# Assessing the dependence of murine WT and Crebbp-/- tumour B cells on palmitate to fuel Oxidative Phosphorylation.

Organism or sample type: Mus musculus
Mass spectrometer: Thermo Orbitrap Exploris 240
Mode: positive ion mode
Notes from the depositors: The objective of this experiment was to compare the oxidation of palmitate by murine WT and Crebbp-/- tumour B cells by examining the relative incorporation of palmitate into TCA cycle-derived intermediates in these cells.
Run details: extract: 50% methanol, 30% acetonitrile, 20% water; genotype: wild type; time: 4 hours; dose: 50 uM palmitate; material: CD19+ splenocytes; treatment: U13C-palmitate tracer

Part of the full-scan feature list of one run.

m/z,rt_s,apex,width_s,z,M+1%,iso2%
101.071,241,2.2e5,4,-,-,-
122.071,241,1.1e5,10,-,-,-
87.055,241,6.0e4,12,-,-,-
204.117,241,5.5e4,17,-,-,-
409.212,242,1.8e5,20,-,-,-
477.205,242,1.5e5,13,1,27,-
283.070,242,5.8e4,21,-,-,-
240.104,242,4.8e4,21,-,-,-
88.076,243,3.6e5,28,-,-,-
212.106,243,6.6e4,20,-,-,-
267.195,243,5.7e4,30,-,-,-
329.005,244,1.0e5,196,-,-,-
683.264,244,7.6e4,23,-,-,-
343.173,244,6.7e4,18,-,-,-
212.089,245,2.3e5,29,-,-,-
417.198,245,1.3e5,20,-,-,-
204.117,245,7.3e4,8,-,-,-
194.118,246,9.3e5,18,-,-,-
103.087,246,8.3e5,4,-,-,-
98.071,246,4.4e5,4,-,-,-
101.071,246,1.9e5,4,-,-,-
124.087,246,1.6e5,5,-,-,-
112.051,246,1.3e5,14,-,-,-
125.082,246,9.6e4,9,-,-,-
228.098,246,5.6e4,14,-,-,-
150.128,250,4.8e5,31,-,-,-
161.092,250,8.1e4,14,-,-,-
95.061,251,7.2e5,21,-,-,-
194.085,251,7.0e5,14,-,-,-
215.094,251,1.2e5,12,-,-,-
118.086,252,9.2e5,10,-,-,-
213.185,252,6.3e4,100,-,-,-
262.165,253,1.5e5,16,-,-,-
76.076,253,7.4e4,22,-,-,-
243.159,253,4.6e4,97,-,-,-
164.143,254,6.2e5,8,-,-,-
136.112,254,4.4e5,60,-,-,-
759.223,254,5.5e4,43,1,65,-
185.154,254,4.4e4,184,-,-,-
95.061,255,6.9e5,4,-,-,-
122.096,255,6.5e5,4,-,-,-
204.117,255,1.1e5,15,-,-,-
343.190,255,6.5e4,11,-,-,-
130.050,255,4.8e4,28,-,-,-
253.180,255,4.7e4,154,-,-,-
79.029,255,4.3e4,182,-,-,-
194.085,256,7.3e5,11,-,-,-
190.107,256,3.3e5,104,-,-,-
212.088,258,2.8e5,41,-,-,-
100.075,258,1.1e5,5,-,-,-
212.105,258,8.7e4,10,-,-,-
242.158,258,6.2e4,157,-,-,-
215.094,259,1.2e5,10,-,-,-
85.076,260,5.3e5,4,-,-,-
103.087,260,4.0e5,4,-,-,-
188.201,260,2.0e5,20,1,14,-
98.071,260,1.8e5,16,-,-,-
204.118,260,1.6e5,4,-,-,-
514.312,260,1.0e5,16,-,-,-
204.116,265,2.9e5,18,-,-,-
162.076,266,1.7e5,16,-,-,-
487.284,266,6.3e4,17,-,-,-
179.005,266,5.6e4,25,-,-,-
194.118,267,9.3e5,10,-,-,-
95.061,267,7.2e5,21,-,-,-
122.097,267,6.6e5,93,-,-,-
206.123,268,1.1e5,16,-,-,-
645.127,269,8.4e4,92,-,-,-
144.102,269,4.6e4,72,-,-,-
205.120,270,2.2e5,16,-,-,-
175.133,270,5.2e4,7,-,-,-
85.029,271,1.2e5,16,-,-,-
206.136,271,8.8e4,23,-,-,-
197.154,271,5.6e4,133,-,-,-
194.102,271,5.4e4,49,-,-,-
85.028,271,5.1e4,20,-,-,-
204.126,273,9.3e5,7,-,-,-
394.046,273,9.5e4,111,-,-,-
539.163,273,4.9e4,52,-,-,-
145.050,273,4.8e4,18,-,-,-
204.117,274,3.7e5,13,-,-,-
190.107,274,3.6e5,15,-,-,-
206.124,274,1.1e5,16,-,-,-
226.993,274,5.4e4,58,-,-,-
206.138,275,7.5e4,7,-,-,-
204.163,275,6.0e4,14,-,-,-
406.203,275,5.4e4,83,-,-,-
759.223,275,4.8e4,27,-,-,-
215.094,276,1.2e5,14,-,-,-
103.087,277,9.4e5,4,-,-,-
98.071,277,3.7e5,5,-,-,-
204.130,277,3.2e5,9,-,-,-
124.087,277,1.8e5,5,-,-,-
101.071,277,1.7e5,6,-,-,-
338.342,277,4.9e4,160,-,-,-
265.216,277,4.5e4,103,-,-,-
295.227,277,4.4e4,102,-,-,-
204.132,278,1.0e5,17,-,-,-
289.139,278,5.5e4,224,-,-,-
118.088,279,9.2e4,7,-,-,-
